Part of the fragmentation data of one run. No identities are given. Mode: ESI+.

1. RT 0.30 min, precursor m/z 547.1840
<peaks>
187.060/3
203.053/5
205.067/12
365.105/100
366.109/14
367.107/3
</peaks>

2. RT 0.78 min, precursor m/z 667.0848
<peaks>
540.009/13
622.031/100
623.032/23
624.026/6
</peaks>

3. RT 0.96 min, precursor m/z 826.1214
<peaks>
146.059/3
188.070/36
189.073/4
203.053/6
205.095/12
206.098/2
209.077/2
477.987/2
540.008/2
622.028/100
623.032/24
624.036/2
644.013/10
</peaks>

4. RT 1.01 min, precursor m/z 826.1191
<peaks>
188.070/31
189.073/3
205.096/12
206.102/5
540.004/2
622.031/100
623.035/13
624.042/6
644.013/4
</peaks>

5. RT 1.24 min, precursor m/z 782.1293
<peaks>
143.072/1
144.080/100
145.083/12
161.107/19
162.109/2
622.029/18
623.033/4
</peaks>

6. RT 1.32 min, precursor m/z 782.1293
<peaks>
144.080/100
145.083/11
161.107/17
162.109/3
622.027/17
623.033/3
</peaks>

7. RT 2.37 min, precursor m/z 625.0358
<peaks>
331.953/1
351.959/1
393.971/3
413.977/2
415.972/2
455.987/3
475.993/2
477.989/5
540.005/12
541.008/2
558.016/4
622.029/100
623.032/19
</peaks>

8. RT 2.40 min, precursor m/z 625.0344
<peaks>
331.954/1
393.971/2
413.977/1
415.973/2
455.987/2
475.993/3
477.990/4
540.006/12
541.008/2
558.016/4
622.029/100
623.032/19
</peaks>

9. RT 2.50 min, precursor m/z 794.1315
<peaks>
144.079/100
145.085/10
173.106/95
174.109/20
622.028/33
644.021/4
706.001/7
</peaks>

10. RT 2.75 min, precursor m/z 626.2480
<peaks>
289.943/1
331.956/1
351.958/1
393.970/1
394.972/2
414.975/1
415.974/1
416.972/1
456.992/2
475.992/1
476.993/2
477.991/2
478.992/3
540.000/3
541.008/12
542.011/2
559.018/3
560.017/2
622.028/5
623.032/100
624.032/28
626.245/2
</peaks>

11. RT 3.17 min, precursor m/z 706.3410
<peaks>
70.065/7
136.075/14
143.117/5
171.113/39
185.093/6
197.131/4
207.113/4
213.086/22
235.108/3
242.150/45
243.153/7
261.124/3
284.124/4
302.134/100
303.138/10
360.190/3
377.218/11
378.218/5
405.213/10
465.198/11
644.005/9
706.339/9
</peaks>

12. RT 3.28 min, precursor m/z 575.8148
<peaks>
70.065/20
101.072/5
141.103/5
169.098/9
169.133/100
170.136/12
171.111/6
183.148/14
197.128/69
198.133/6
211.143/5
226.118/5
242.151/5
245.114/12
268.165/27
339.202/8
442.237/13
442.732/5
478.255/6
478.287/6
545.267/4
575.819/6
</peaks>

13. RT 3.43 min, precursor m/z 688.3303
<peaks>
136.076/29
137.077/8
143.119/8
171.112/70
197.128/12
207.117/5
242.149/100
243.150/10
261.161/6
284.124/67
285.127/14
289.156/5
306.144/5
339.203/5
360.186/8
377.218/27
378.221/9
405.213/28
406.214/5
447.188/26
448.187/7
688.322/7
</peaks>

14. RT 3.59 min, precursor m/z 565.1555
<peaks>
129.103/24
295.059/30
325.071/57
337.070/28
349.068/44
355.081/17
361.068/23
363.086/18
379.081/70
380.083/22
391.081/89
392.081/21
403.081/16
409.090/100
427.100/77
433.096/17
463.104/19
475.111/16
481.113/45
493.113/24
511.124/48
529.135/21
</peaks>

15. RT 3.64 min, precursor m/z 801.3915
<peaks>
185.090/11
186.085/10
201.124/9
228.136/9
242.112/12
259.139/12
273.118/9
315.150/7
316.130/12
333.157/17
342.176/19
370.172/74
371.171/7
428.256/8
452.212/8
469.239/42
470.242/12
502.262/7
580.279/8
597.300/18
598.305/7
801.388/100
</peaks>

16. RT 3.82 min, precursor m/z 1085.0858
<peaks>
147.076/21
244.128/100
245.132/13
256.175/8
339.196/6
354.177/21
355.246/7
372.186/7
551.367/30
552.365/13
569.269/9
580.339/6
812.389/13
813.402/6
889.568/6
963.027/13
963.518/20
964.020/6
964.523/7
1017.619/29
1018.620/19
1085.083/71
</peaks>

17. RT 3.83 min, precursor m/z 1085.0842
<peaks>
239.151/7
244.129/100
245.131/9
256.171/12
354.177/19
355.165/12
355.243/14
372.189/15
551.362/34
569.266/13
776.475/8
812.384/16
889.567/10
908.413/8
963.025/15
963.519/21
964.044/13
1012.541/8
1017.630/24
1018.621/13
1082.614/7
1085.085/82
</peaks>

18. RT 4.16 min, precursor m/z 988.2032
<peaks>
130.046/12
147.076/54
183.147/9
211.145/37
226.118/20
229.129/10
246.145/54
310.211/30
355.163/11
355.241/7
456.282/100
457.288/18
467.265/9
483.226/17
484.216/14
551.366/40
552.373/11
582.288/8
777.486/8
792.416/8
889.569/12
963.533/8
</peaks>

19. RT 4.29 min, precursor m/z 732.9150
<peaks>
157.096/28
167.091/21
169.098/31
185.163/24
213.159/39
226.119/94
244.129/100
297.192/35
315.203/44
325.187/54
335.183/61
339.203/21
343.200/46
357.213/32
363.180/67
364.183/22
428.288/31
435.225/35
438.271/33
456.284/49
537.339/21
575.328/29
</peaks>

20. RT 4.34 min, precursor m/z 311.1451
<peaks>
92.049/15
93.055/1
108.044/34
109.046/2
110.060/1
125.057/1
127.050/3
141.053/3
154.060/10
155.068/6
156.011/38
156.076/100
157.013/3
157.047/2
157.079/7
158.007/2
173.058/8
218.022/11
219.025/1
230.079/5
245.103/13
246.106/2
</peaks>

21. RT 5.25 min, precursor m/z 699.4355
<peaks>
123.043/2
137.057/3
193.083/2
209.075/5
211.068/2
211.091/2
247.083/3
269.102/2
351.184/7
353.230/12
354.235/3
367.176/10
369.194/100
370.197/19
371.202/7
373.183/2
385.187/5
387.205/60
388.209/13
389.218/8
391.201/2
699.440/11
</peaks>

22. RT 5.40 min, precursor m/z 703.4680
<peaks>
70.064/5
123.041/10
181.082/8
195.101/4
197.076/5
209.078/14
237.108/6
267.119/5
355.243/29
356.246/5
361.286/5
369.155/4
371.167/5
371.210/100
372.214/26
373.211/7
387.191/4
389.170/5
389.221/64
390.223/13
401.279/5
703.467/16
</peaks>

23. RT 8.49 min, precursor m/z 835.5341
<peaks>
81.071/2
95.085/6
109.101/3
123.042/4
123.116/4
137.056/4
137.131/3
149.134/2
184.073/37
209.074/3
239.234/7
263.237/4
313.273/6
341.155/2
573.488/3
575.503/100
576.507/45
577.511/8
578.521/3
649.574/3
650.574/2
773.567/3
</peaks>

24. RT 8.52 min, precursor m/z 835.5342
<peaks>
95.085/3
109.101/3
123.042/2
123.114/3
137.057/2
137.132/2
184.073/30
185.075/2
197.075/3
211.094/1
239.237/5
263.236/4
267.119/1
313.275/4
337.275/4
385.178/2
573.484/2
575.503/100
576.508/45
577.509/10
648.569/2
833.657/1
</peaks>

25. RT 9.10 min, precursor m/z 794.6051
<peaks>
123.040/3
124.999/2
137.058/2
146.982/8
179.069/2
184.073/100
185.076/5
195.001/2
195.099/2
197.077/3
209.081/2
211.093/2
251.124/2
397.186/2
589.553/4
590.553/2
611.537/2
735.531/11
736.530/6
737.535/2
792.585/2
794.602/10
</peaks>

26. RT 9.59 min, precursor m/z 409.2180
<peaks>
95.085/4
111.081/5
123.041/10
123.080/4
124.999/10
159.115/4
166.063/5
177.089/5
179.067/4
179.106/3
184.073/100
185.077/6
193.083/7
195.098/4
223.094/10
237.109/8
251.122/6
264.270/3
293.173/3
295.146/5
407.201/4
409.219/7
</peaks>

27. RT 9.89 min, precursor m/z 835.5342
<peaks>
81.070/2
95.086/3
109.101/3
123.041/3
123.116/3
137.058/2
137.132/2
184.073/31
185.075/2
195.098/2
196.072/2
211.093/2
237.113/2
239.237/5
255.119/2
263.237/5
313.272/5
337.277/2
369.188/2
575.504/100
576.506/43
577.513/8
</peaks>

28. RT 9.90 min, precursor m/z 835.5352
<peaks>
81.069/2
95.086/4
97.103/2
109.101/3
123.041/4
123.116/2
137.056/3
181.083/2
184.073/36
185.076/2
195.098/2
197.080/2
209.077/3
237.108/2
239.237/6
263.235/4
313.272/5
337.272/3
575.504/100
576.506/42
577.507/9
578.521/2
</peaks>

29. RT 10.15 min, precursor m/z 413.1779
<peaks>
86.096/5
104.105/3
123.040/12
123.080/7
123.116/4
124.999/11
137.058/4
179.067/3
179.109/3
181.082/4
184.073/100
185.077/4
191.068/3
193.083/3
207.099/3
209.077/15
221.116/3
223.094/6
237.109/5
251.087/4
411.212/3
413.177/4
</peaks>

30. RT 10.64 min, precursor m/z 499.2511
<peaks>
121.062/21
123.041/100
123.079/27
137.055/35
179.067/49
181.083/60
193.081/25
195.100/40
197.079/41
209.075/28
223.094/28
235.130/21
237.108/61
251.124/33
253.104/37
267.118/26
283.115/21
293.175/20
295.153/41
309.167/23
311.146/22
497.229/23
</peaks>

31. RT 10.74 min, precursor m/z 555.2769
<peaks>
97.063/27
123.041/100
123.079/31
137.057/34
179.067/37
181.081/42
193.082/31
195.097/45
197.078/48
209.077/51
211.095/24
221.115/24
223.094/29
235.130/43
237.110/67
251.123/30
283.112/26
293.136/31
295.114/36
295.151/47
309.165/25
311.146/37
</peaks>

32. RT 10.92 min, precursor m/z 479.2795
<peaks>
91.054/12
106.064/5
119.058/6
123.041/9
134.071/5
137.057/5
177.088/5
181.086/9
197.079/5
224.117/34
225.125/24
226.130/6
237.108/7
254.152/11
255.158/4
293.141/4
303.148/5
374.223/10
421.204/10
422.212/17
423.212/4
479.280/100
</peaks>

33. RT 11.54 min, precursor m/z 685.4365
<peaks>
123.042/3
123.081/2
137.057/3
179.069/1
181.084/2
193.085/2
195.098/2
197.078/2
209.078/4
223.095/2
237.109/3
253.105/1
255.118/1
323.146/3
325.160/1
327.138/2
329.157/2
341.159/2
367.174/2
385.182/2
683.592/1
685.436/100
</peaks>

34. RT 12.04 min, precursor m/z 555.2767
<peaks>
123.041/100
123.079/28
137.056/71
177.087/24
181.085/74
193.084/33
195.098/54
197.074/34
209.076/44
211.093/28
223.095/33
235.129/32
237.109/93
251.124/31
267.120/30
295.113/30
295.148/38
309.127/34
309.165/35
311.145/48
553.299/33
555.271/24
</peaks>

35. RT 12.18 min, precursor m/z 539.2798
<peaks>
123.042/74
179.066/31
181.082/44
195.099/41
209.077/37
235.129/29
237.110/52
251.124/44
253.104/19
265.104/19
267.121/22
277.140/20
279.121/33
282.279/100
283.114/18
293.134/20
295.115/37
295.152/48
299.306/20
537.263/31
537.305/23
539.276/18
</peaks>

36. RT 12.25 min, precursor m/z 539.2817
<peaks>
123.041/89
137.057/29
163.073/26
177.091/27
179.069/29
181.083/55
193.084/36
195.098/47
197.077/23
209.078/45
221.115/37
223.093/27
235.131/39
237.110/56
251.123/36
267.120/25
279.120/35
282.278/100
293.139/32
295.114/34
295.152/40
537.263/33
</peaks>

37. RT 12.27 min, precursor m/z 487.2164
<peaks>
123.040/64
123.079/18
137.056/47
179.068/33
181.084/24
183.062/16
193.082/33
195.097/32
197.078/78
209.078/100
211.094/17
223.093/39
235.128/18
237.107/26
251.086/15
255.120/22
267.120/22
283.111/22
297.135/21
325.161/19
329.160/18
357.150/24
</peaks>

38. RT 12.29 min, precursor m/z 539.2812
<peaks>
123.041/100
137.056/34
179.068/41
181.083/40
193.083/62
195.097/29
197.078/44
221.113/28
223.093/45
235.129/37
237.111/62
265.106/27
267.120/37
279.119/32
282.279/65
293.135/44
295.115/47
295.150/51
311.148/30
537.257/38
537.304/38
539.283/28
</peaks>

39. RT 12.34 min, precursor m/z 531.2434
<peaks>
121.062/19
123.041/100
137.056/45
179.067/24
181.083/47
183.061/24
193.082/31
195.098/32
197.078/57
209.079/47
211.093/30
223.094/27
237.110/32
251.125/31
253.104/26
255.119/39
267.121/40
271.115/33
283.116/21
529.261/22
529.420/30
529.459/33
</peaks>

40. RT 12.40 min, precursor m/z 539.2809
<peaks>
123.041/100
137.056/44
179.067/42
181.083/75
193.084/41
195.098/49
197.078/55
209.079/75
221.114/37
235.128/31
237.109/88
239.090/33
251.124/63
267.119/42
279.120/55
282.278/55
293.171/31
295.116/66
295.151/60
309.165/44
537.254/42
539.277/40
</peaks>

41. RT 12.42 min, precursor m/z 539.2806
<peaks>
123.042/90
137.057/48
177.089/54
179.067/43
181.082/84
193.082/33
195.099/43
209.078/61
223.093/41
235.128/43
237.110/100
251.125/44
279.123/31
281.137/32
282.280/54
295.113/58
295.152/64
307.152/30
309.130/32
351.178/34
537.261/42
539.284/42
</peaks>

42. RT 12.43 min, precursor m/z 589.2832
<peaks>
123.041/94
137.057/61
179.068/32
181.084/71
193.084/31
195.099/28
197.078/100
209.080/56
211.094/36
223.093/27
235.129/26
237.109/31
251.126/34
253.105/28
267.118/31
269.134/25
271.115/32
311.146/27
323.150/30
329.156/49
587.497/34
587.547/45
</peaks>

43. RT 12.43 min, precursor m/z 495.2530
<peaks>
123.041/100
137.056/40
177.087/26
179.067/24
181.083/40
193.084/46
195.099/23
197.079/45
209.079/40
223.093/30
235.129/27
237.110/55
251.125/26
253.106/22
267.121/25
271.116/20
277.141/20
293.134/20
295.115/23
295.153/30
493.231/30
495.253/31
</peaks>

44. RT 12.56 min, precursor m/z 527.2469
<peaks>
123.041/98
137.057/30
165.051/27
177.088/24
179.068/29
181.083/65
193.083/39
195.101/35
197.076/34
209.078/100
211.090/26
223.092/57
237.110/59
251.126/28
253.105/25
267.120/36
279.120/32
281.100/34
283.114/34
295.150/29
337.161/27
525.297/32
</peaks>

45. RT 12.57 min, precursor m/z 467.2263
<peaks>
121.063/21
123.041/100
137.057/20
163.073/25
179.068/41
181.084/33
193.083/56
195.098/26
197.078/32
207.097/25
209.078/76
221.115/25
223.094/54
235.127/45
237.109/93
251.125/27
267.120/48
277.138/32
279.121/37
295.152/25
351.177/29
465.242/66
</peaks>

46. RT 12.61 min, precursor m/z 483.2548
<peaks>
121.061/21
123.041/100
137.057/31
153.053/19
165.051/20
177.088/25
179.068/49
181.084/33
193.084/39
195.098/35
197.080/33
209.078/57
221.114/25
223.093/36
235.130/20
237.109/81
251.122/23
253.102/20
267.118/19
293.135/20
295.152/28
481.242/23
</peaks>

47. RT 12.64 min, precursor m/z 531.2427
<peaks>
123.041/100
137.057/74
179.069/23
181.082/42
193.083/31
195.099/25
197.078/66
209.080/41
211.094/35
237.109/31
251.125/18
253.104/23
255.118/37
267.120/27
271.115/24
281.134/17
283.115/16
295.152/24
311.146/19
529.260/25
529.376/18
529.428/29
</peaks>

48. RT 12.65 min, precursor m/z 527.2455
<peaks>
121.060/25
123.041/100
137.056/39
165.052/24
179.068/31
181.082/58
193.083/61
195.099/39
197.077/59
209.077/73
211.093/33
221.114/21
223.093/44
237.109/55
251.125/34
253.104/24
265.103/40
267.120/70
283.115/25
295.114/22
295.151/22
307.152/22
</peaks>

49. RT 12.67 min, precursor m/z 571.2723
<peaks>
123.041/100
137.056/55
179.066/32
181.081/45
193.083/23
195.099/41
197.078/49
209.078/49
211.093/35
223.091/26
237.111/50
253.103/19
255.121/26
267.120/33
293.135/18
295.113/26
295.154/37
309.132/19
311.147/37
327.141/22
329.159/40
569.287/22
</peaks>

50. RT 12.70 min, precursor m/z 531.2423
<peaks>
121.061/27
123.042/100
137.057/83
177.090/29
181.084/48
183.062/21
193.083/37
195.099/45
197.077/85
209.078/59
211.095/52
223.094/24
237.110/46
253.105/22
255.121/58
267.118/39
271.117/33
283.116/26
311.146/32
529.259/24
529.434/31
529.461/33
</peaks>

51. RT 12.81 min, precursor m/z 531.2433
<peaks>
123.041/100
137.057/55
165.052/26
179.066/24
181.084/37
193.083/48
195.098/32
197.078/77
209.078/40
211.093/34
223.096/29
237.109/42
251.127/22
253.103/22
255.121/22
267.123/32
271.117/31
279.122/22
283.115/40
329.159/23
529.260/25
529.431/34
</peaks>

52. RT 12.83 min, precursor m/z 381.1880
<peaks>
121.062/31
123.042/60
137.057/29
163.074/17
179.067/37
181.083/27
193.083/42
195.098/38
209.078/100
223.094/38
235.130/32
237.110/44
251.092/18
251.123/19
267.122/19
295.152/18
307.150/19
321.133/49
323.146/31
379.174/28
379.206/28
381.184/56
</peaks>

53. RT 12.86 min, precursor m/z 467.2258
<peaks>
123.041/100
137.057/29
165.053/28
177.088/38
179.067/39
179.103/33
181.083/47
193.084/47
197.079/27
209.078/82
223.093/60
235.129/44
237.108/99
251.090/25
251.125/29
265.104/30
267.120/30
277.141/29
279.121/37
293.171/25
465.232/65
467.225/26
</peaks>

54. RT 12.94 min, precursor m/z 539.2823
<peaks>
123.041/100
137.056/52
179.068/35
181.083/62
193.083/41
195.098/50
197.078/38
209.078/65
223.092/41
235.132/48
237.109/63
251.127/36
255.122/32
267.118/48
283.115/32
293.135/34
295.115/42
295.150/49
307.153/38
323.147/37
537.262/51
539.283/39
</peaks>

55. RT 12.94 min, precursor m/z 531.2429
<peaks>
123.041/100
137.057/45
179.066/27
181.084/24
193.083/23
195.098/23
197.078/78
209.079/37
211.094/28
223.093/20
237.108/37
251.126/17
253.103/21
255.118/22
267.119/21
271.116/23
283.117/17
311.145/16
529.262/23
529.379/16
529.423/29
529.456/21
</peaks>

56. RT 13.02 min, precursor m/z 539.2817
<peaks>
123.042/100
137.056/49
179.067/37
181.081/38
193.083/58
195.099/37
197.080/38
209.078/74
223.094/50
235.130/43
237.108/73
251.124/44
255.119/30
265.105/30
283.113/36
293.135/44
293.174/31
295.113/45
295.152/53
323.145/32
537.261/47
539.282/30
</peaks>

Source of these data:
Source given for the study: food metagenome
MS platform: maXis
Study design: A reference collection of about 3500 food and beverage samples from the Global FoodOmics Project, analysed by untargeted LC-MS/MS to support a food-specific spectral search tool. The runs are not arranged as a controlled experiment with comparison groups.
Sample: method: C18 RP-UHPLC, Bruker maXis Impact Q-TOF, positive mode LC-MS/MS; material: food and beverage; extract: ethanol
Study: Global Foodomics dataset 3500
Keywords: food
